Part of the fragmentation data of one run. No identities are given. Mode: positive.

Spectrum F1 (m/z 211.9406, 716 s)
| m/z | relative abundance |
| ---: | ---: |
| 105.032 | 20 |
| 106.032 | 3 |
| 118.920 | 3 |
| 135.115 | 4 |
| 142.054 | 3 |
| 149.059 | 100 |
| 150.064 | 15 |
| 162.010 | 6 |
| 162.898 | 3 |
| 172.953 | 2 |
| 180.908 | 3 |
| 187.921 | 4 |
| 188.924 | 6 |
| 193.960 | 3 |
| 199.928 | 4 |
| 211.941 | 22 |

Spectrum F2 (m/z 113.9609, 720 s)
| m/z | relative abundance |
| ---: | ---: |
| 79.014 | 8 |
| 90.947 | 45 |
| 91.948 | 4 |
| 100.943 | 37 |
| 108.957 | 21 |
| 111.018 | 4 |
| 113.963 | 100 |

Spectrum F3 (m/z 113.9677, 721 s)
| m/z | relative abundance |
| ---: | ---: |
| 89.952 | 14 |
| 90.947 | 100 |
| 100.942 | 84 |
| 108.958 | 32 |

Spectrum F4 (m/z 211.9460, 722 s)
| m/z | relative abundance |
| ---: | ---: |
| 84.959 | 3 |
| 105.033 | 27 |
| 106.035 | 3 |
| 118.926 | 3 |
| 123.043 | 5 |
| 133.083 | 5 |
| 144.010 | 4 |
| 149.025 | 3 |
| 149.061 | 100 |
| 150.067 | 9 |
| 155.073 | 4 |
| 175.908 | 5 |
| 178.958 | 4 |
| 181.042 | 5 |
| 188.919 | 6 |
| 191.935 | 4 |
| 193.113 | 4 |
| 201.093 | 4 |
| 207.964 | 5 |
| 211.942 | 19 |

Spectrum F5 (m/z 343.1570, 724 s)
| m/z | relative abundance |
| ---: | ---: |
| 77.037 | 4 |
| 81.000 | 3 |
| 105.034 | 22 |
| 105.071 | 3 |
| 115.015 | 2 |
| 141.957 | 3 |
| 163.038 | 3 |
| 163.076 | 100 |
| 164.077 | 19 |
| 165.081 | 4 |
| 167.060 | 4 |
| 185.018 | 6 |
| 193.085 | 3 |
| 247.842 | 2 |
| 285.896 | 3 |
| 285.925 | 4 |
| 296.995 | 6 |
| 304.806 | 3 |
| 307.377 | 3 |
| 318.899 | 6 |
| 319.369 | 3 |
| 323.222 | 2 |

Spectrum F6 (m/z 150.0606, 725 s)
| m/z | relative abundance |
| ---: | ---: |
| 91.055 | 9 |
| 95.047 | 14 |
| 105.034 | 100 |
| 106.040 | 13 |
| 128.020 | 7 |
| 131.930 | 6 |
| 131.998 | 6 |
| 140.955 | 16 |
| 144.979 | 5 |
| 146.030 | 7 |
| 150.062 | 46 |

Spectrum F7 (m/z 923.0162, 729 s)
| m/z | relative abundance |
| ---: | ---: |
| 238.951 | 5 |
| 245.938 | 14 |
| 247.933 | 17 |
| 248.912 | 8 |
| 319.935 | 12 |
| 321.928 | 9 |
| 339.944 | 7 |
| 341.928 | 5 |
| 431.946 | 5 |
| 433.940 | 7 |
| 453.953 | 4 |
| 565.961 | 19 |
| 566.952 | 5 |
| 657.958 | 13 |
| 675.984 | 7 |
| 677.974 | 36 |
| 678.978 | 5 |
| 769.988 | 5 |
| 789.991 | 53 |
| 790.994 | 11 |
| 807.996 | 5 |
| 923.011 | 100 |

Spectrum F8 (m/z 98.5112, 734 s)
| m/z | relative abundance |
| ---: | ---: |
| 82.997 | 28 |
| 86.006 | 25 |
| 87.006 | 88 |
| 88.007 | 15 |
| 95.012 | 18 |
| 96.010 | 100 |

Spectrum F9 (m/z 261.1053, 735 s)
| m/z | relative abundance |
| ---: | ---: |
| 84.958 | 68 |
| 127.078 | 87 |
| 145.969 | 61 |
| 172.952 | 58 |
| 191.023 | 87 |
| 194.980 | 100 |
| 211.049 | 81 |
| 214.972 | 77 |
| 215.935 | 61 |
| 238.945 | 58 |
| 245.047 | 58 |

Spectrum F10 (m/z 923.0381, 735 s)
| m/z | relative abundance |
| ---: | ---: |
| 175.991 | 8 |
| 185.947 | 10 |
| 229.921 | 15 |
| 247.934 | 29 |
| 250.912 | 28 |
| 254.967 | 12 |
| 268.930 | 13 |
| 319.927 | 12 |
| 321.935 | 16 |
| 341.936 | 11 |
| 433.940 | 17 |
| 453.957 | 21 |
| 543.965 | 14 |
| 545.968 | 10 |
| 563.955 | 16 |
| 565.968 | 31 |
| 657.964 | 11 |
| 677.972 | 59 |
| 678.978 | 16 |
| 789.993 | 100 |
| 790.973 | 9 |
| 807.997 | 10 |

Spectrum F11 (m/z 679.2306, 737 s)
| m/z | relative abundance |
| ---: | ---: |
| 105.034 | 8 |
| 125.913 | 5 |
| 301.788 | 5 |
| 337.105 | 46 |
| 338.110 | 18 |
| 365.049 | 5 |
| 365.137 | 100 |
| 366.140 | 24 |
| 426.961 | 4 |
| 432.838 | 4 |
| 434.748 | 4 |
| 484.136 | 4 |
| 527.878 | 4 |
| 553.982 | 5 |
| 563.040 | 4 |
| 575.264 | 4 |
| 580.364 | 5 |
| 592.394 | 4 |
| 602.504 | 4 |
| 611.182 | 4 |
| 615.428 | 4 |
| 650.943 | 5 |

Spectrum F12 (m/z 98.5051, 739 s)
| m/z | relative abundance |
| ---: | ---: |
| 87.004 | 94 |
| 88.020 | 11 |
| 96.009 | 100 |

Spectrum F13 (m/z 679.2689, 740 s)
| m/z | relative abundance |
| ---: | ---: |
| 149.059 | 10 |
| 222.937 | 5 |
| 281.019 | 6 |
| 286.115 | 10 |
| 335.172 | 8 |
| 337.102 | 61 |
| 338.108 | 15 |
| 339.117 | 5 |
| 352.828 | 6 |
| 365.062 | 13 |
| 365.135 | 100 |
| 366.144 | 18 |
| 366.764 | 6 |
| 468.792 | 5 |
| 469.911 | 7 |
| 507.998 | 5 |
| 527.444 | 6 |
| 584.647 | 5 |
| 586.558 | 9 |
| 587.695 | 6 |
| 594.908 | 12 |
| 643.086 | 7 |

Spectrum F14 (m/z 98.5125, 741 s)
| m/z | relative abundance |
| ---: | ---: |
| 86.005 | 16 |
| 87.004 | 100 |
| 95.990 | 18 |
| 96.011 | 36 |

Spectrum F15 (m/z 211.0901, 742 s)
| m/z | relative abundance |
| ---: | ---: |
| 77.037 | 5 |
| 99.042 | 7 |
| 105.032 | 45 |
| 125.065 | 6 |
| 138.997 | 8 |
| 149.059 | 100 |
| 150.067 | 15 |
| 154.937 | 5 |
| 162.028 | 10 |
| 178.109 | 7 |
| 180.912 | 5 |
| 187.935 | 6 |
| 204.969 | 5 |
| 206.938 | 8 |

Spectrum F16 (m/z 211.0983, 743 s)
| m/z | relative abundance |
| ---: | ---: |
| 83.021 | 6 |
| 104.984 | 4 |
| 105.032 | 46 |
| 149.060 | 100 |
| 150.063 | 13 |
| 151.039 | 4 |
| 164.994 | 7 |
| 168.007 | 3 |
| 168.945 | 5 |
| 176.987 | 5 |
| 177.084 | 5 |
| 181.954 | 8 |
| 186.928 | 4 |
| 188.929 | 8 |
| 193.924 | 6 |
| 204.950 | 6 |

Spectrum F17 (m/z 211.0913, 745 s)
| m/z | relative abundance |
| ---: | ---: |
| 89.058 | 8 |
| 105.032 | 29 |
| 149.035 | 6 |
| 149.061 | 100 |
| 150.058 | 8 |
| 168.920 | 3 |
| 168.976 | 4 |
| 170.913 | 15 |
| 172.952 | 5 |
| 180.917 | 8 |
| 181.031 | 4 |
| 186.929 | 4 |
| 187.998 | 4 |
| 193.922 | 6 |
| 204.948 | 6 |
| 206.933 | 4 |

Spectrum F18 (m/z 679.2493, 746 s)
| m/z | relative abundance |
| ---: | ---: |
| 181.052 | 4 |
| 198.121 | 4 |
| 242.999 | 4 |
| 252.922 | 4 |
| 323.964 | 7 |
| 337.106 | 72 |
| 338.107 | 18 |
| 365.138 | 100 |
| 366.143 | 37 |
| 367.135 | 6 |
| 404.220 | 6 |
| 464.732 | 4 |
| 473.275 | 4 |
| 521.902 | 4 |
| 551.833 | 8 |
| 558.847 | 4 |
| 603.236 | 5 |
| 605.433 | 4 |
| 627.418 | 4 |
| 630.810 | 5 |
| 639.997 | 4 |
| 647.685 | 4 |

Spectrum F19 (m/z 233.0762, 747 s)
| m/z | relative abundance |
| ---: | ---: |
| 99.082 | 2 |
| 105.033 | 7 |
| 123.070 | 3 |
| 152.963 | 3 |
| 163.073 | 2 |
| 172.958 | 2 |
| 178.998 | 2 |
| 188.927 | 2 |
| 197.014 | 2 |
| 198.944 | 2 |
| 201.935 | 2 |
| 209.065 | 12 |
| 209.934 | 3 |
| 211.940 | 4 |
| 217.018 | 2 |
| 221.049 | 2 |
| 226.900 | 2 |
| 229.948 | 2 |
| 233.077 | 100 |

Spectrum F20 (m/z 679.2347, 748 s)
| m/z | relative abundance |
| ---: | ---: |
| 221.843 | 4 |
| 314.992 | 6 |
| 336.988 | 4 |
| 337.106 | 44 |
| 339.110 | 7 |
| 365.136 | 100 |
| 366.138 | 22 |
| 367.143 | 7 |
| 408.806 | 3 |
| 409.712 | 5 |
| 512.354 | 4 |
| 540.692 | 4 |
| 545.747 | 3 |
| 558.997 | 4 |
| 572.886 | 5 |
| 578.209 | 4 |
| 588.685 | 4 |
| 592.893 | 3 |
| 597.126 | 5 |
| 617.401 | 4 |
| 624.676 | 3 |
| 657.890 | 3 |

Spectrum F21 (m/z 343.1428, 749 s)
| m/z | relative abundance |
| ---: | ---: |
| 77.040 | 3 |
| 98.985 | 2 |
| 99.080 | 2 |
| 105.000 | 2 |
| 105.033 | 37 |
| 106.038 | 4 |
| 142.946 | 2 |
| 149.062 | 3 |
| 163.075 | 100 |
| 164.078 | 18 |
| 165.085 | 2 |
| 178.970 | 2 |
| 223.191 | 2 |
| 248.031 | 3 |
| 259.087 | 2 |
| 265.017 | 4 |
| 310.881 | 2 |
| 313.060 | 3 |
| 313.903 | 3 |
| 315.048 | 2 |
| 341.181 | 2 |
| 341.238 | 2 |

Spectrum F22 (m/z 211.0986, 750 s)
| m/z | relative abundance |
| ---: | ---: |
| 105.033 | 96 |
| 106.036 | 10 |
| 123.042 | 8 |
| 149.059 | 100 |
| 150.069 | 21 |
| 170.909 | 9 |
| 176.971 | 5 |
| 186.962 | 8 |
| 188.927 | 9 |
| 191.941 | 8 |
| 196.959 | 11 |
| 211.098 | 19 |

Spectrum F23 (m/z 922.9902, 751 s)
| m/z | relative abundance |
| ---: | ---: |
| 175.988 | 7 |
| 229.921 | 11 |
| 245.938 | 11 |
| 246.920 | 7 |
| 247.934 | 24 |
| 250.911 | 10 |
| 319.932 | 16 |
| 321.929 | 24 |
| 341.935 | 7 |
| 431.944 | 7 |
| 433.952 | 11 |
| 451.954 | 7 |
| 453.945 | 16 |
| 454.937 | 8 |
| 543.969 | 8 |
| 563.970 | 10 |
| 565.970 | 32 |
| 566.959 | 10 |
| 657.971 | 9 |
| 677.975 | 70 |
| 789.991 | 100 |
| 790.996 | 14 |

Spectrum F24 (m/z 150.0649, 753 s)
| m/z | relative abundance |
| ---: | ---: |
| 88.007 | 8 |
| 97.993 | 7 |
| 105.033 | 100 |
| 106.035 | 32 |
| 122.018 | 6 |
| 127.012 | 11 |
| 128.019 | 8 |
| 145.008 | 15 |
| 150.063 | 41 |

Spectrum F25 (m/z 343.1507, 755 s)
| m/z | relative abundance |
| ---: | ---: |
| 105.032 | 31 |
| 149.056 | 9 |
| 152.987 | 3 |
| 163.046 | 7 |
| 163.076 | 100 |
| 164.078 | 11 |
| 165.078 | 4 |
| 167.010 | 4 |
| 195.005 | 5 |
| 203.035 | 5 |
| 223.033 | 3 |
| 228.878 | 3 |
| 255.227 | 6 |
| 283.024 | 7 |
| 285.908 | 4 |
| 298.222 | 4 |
| 306.844 | 6 |
| 312.000 | 6 |
| 340.836 | 4 |

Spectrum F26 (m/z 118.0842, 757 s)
| m/z | relative abundance |
| ---: | ---: |
| 116.969 | 6 |
| 117.091 | 10 |
| 117.972 | 5 |
| 118.086 | 100 |

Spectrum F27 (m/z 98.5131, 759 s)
| m/z | relative abundance |
| ---: | ---: |
| 78.985 | 17 |
| 87.003 | 56 |
| 90.946 | 14 |
| 96.008 | 100 |
| 97.011 | 20 |

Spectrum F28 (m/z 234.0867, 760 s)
| m/z | relative abundance |
| ---: | ---: |
| 98.987 | 30 |
| 105.031 | 29 |
| 106.035 | 26 |
| 139.073 | 25 |
| 148.990 | 23 |
| 162.964 | 18 |
| 168.926 | 32 |
| 170.914 | 45 |
| 189.005 | 22 |
| 193.927 | 23 |
| 197.997 | 43 |
| 201.060 | 38 |
| 202.178 | 18 |
| 203.832 | 36 |
| 207.062 | 53 |
| 207.118 | 24 |
| 211.949 | 100 |
| 212.920 | 18 |
| 215.027 | 28 |

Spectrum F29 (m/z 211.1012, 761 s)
| m/z | relative abundance |
| ---: | ---: |
| 89.040 | 4 |
| 105.033 | 32 |
| 106.033 | 4 |
| 116.003 | 5 |
| 123.044 | 4 |
| 135.075 | 4 |
| 149.059 | 100 |
| 150.063 | 7 |
| 162.972 | 5 |
| 176.114 | 5 |
| 188.925 | 8 |
| 197.012 | 11 |
| 204.973 | 6 |

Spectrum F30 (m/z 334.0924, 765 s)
| m/z | relative abundance |
| ---: | ---: |
| 105.034 | 6 |
| 106.034 | 2 |
| 149.059 | 100 |
| 150.064 | 10 |
| 151.063 | 3 |
| 231.008 | 3 |
| 244.949 | 2 |
| 245.965 | 3 |
| 252.927 | 3 |
| 262.887 | 4 |
| 267.053 | 2 |
| 268.911 | 2 |
| 281.168 | 3 |
| 282.084 | 3 |
| 288.941 | 2 |
| 291.898 | 5 |
| 295.370 | 2 |
| 309.023 | 2 |

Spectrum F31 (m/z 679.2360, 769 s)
| m/z | relative abundance |
| ---: | ---: |
| 127.037 | 7 |
| 149.064 | 6 |
| 230.073 | 6 |
| 243.108 | 5 |
| 272.844 | 8 |
| 284.087 | 5 |
| 306.943 | 5 |
| 337.109 | 58 |
| 338.108 | 21 |
| 365.009 | 5 |
| 365.079 | 8 |
| 365.133 | 100 |
| 366.138 | 34 |
| 526.404 | 5 |
| 527.254 | 5 |
| 551.998 | 5 |
| 575.946 | 7 |
| 601.206 | 5 |
| 625.310 | 6 |
| 631.757 | 6 |
| 637.830 | 7 |
| 677.173 | 6 |

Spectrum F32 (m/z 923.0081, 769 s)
| m/z | relative abundance |
| ---: | ---: |
| 245.937 | 11 |
| 247.931 | 30 |
| 248.913 | 7 |
| 250.912 | 7 |
| 271.927 | 5 |
| 299.930 | 7 |
| 317.942 | 7 |
| 319.937 | 11 |
| 321.930 | 15 |
| 340.925 | 6 |
| 431.950 | 8 |
| 433.942 | 10 |
| 453.950 | 7 |
| 545.953 | 9 |
| 565.962 | 11 |
| 657.979 | 9 |
| 675.985 | 6 |
| 677.982 | 26 |
| 678.979 | 6 |
| 789.990 | 60 |
| 790.993 | 15 |
| 923.011 | 100 |

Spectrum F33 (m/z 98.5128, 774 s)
| m/z | relative abundance |
| ---: | ---: |
| 87.005 | 74 |
| 95.010 | 46 |
| 96.009 | 100 |
| 97.010 | 32 |

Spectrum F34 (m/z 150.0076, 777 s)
| m/z | relative abundance |
| ---: | ---: |
| 105.034 | 100 |
| 106.037 | 7 |
| 113.963 | 10 |
| 127.002 | 18 |
| 132.002 | 27 |
| 132.978 | 11 |
| 135.028 | 9 |

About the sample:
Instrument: maXis
This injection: run type: blank
Data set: Danone fermentation study
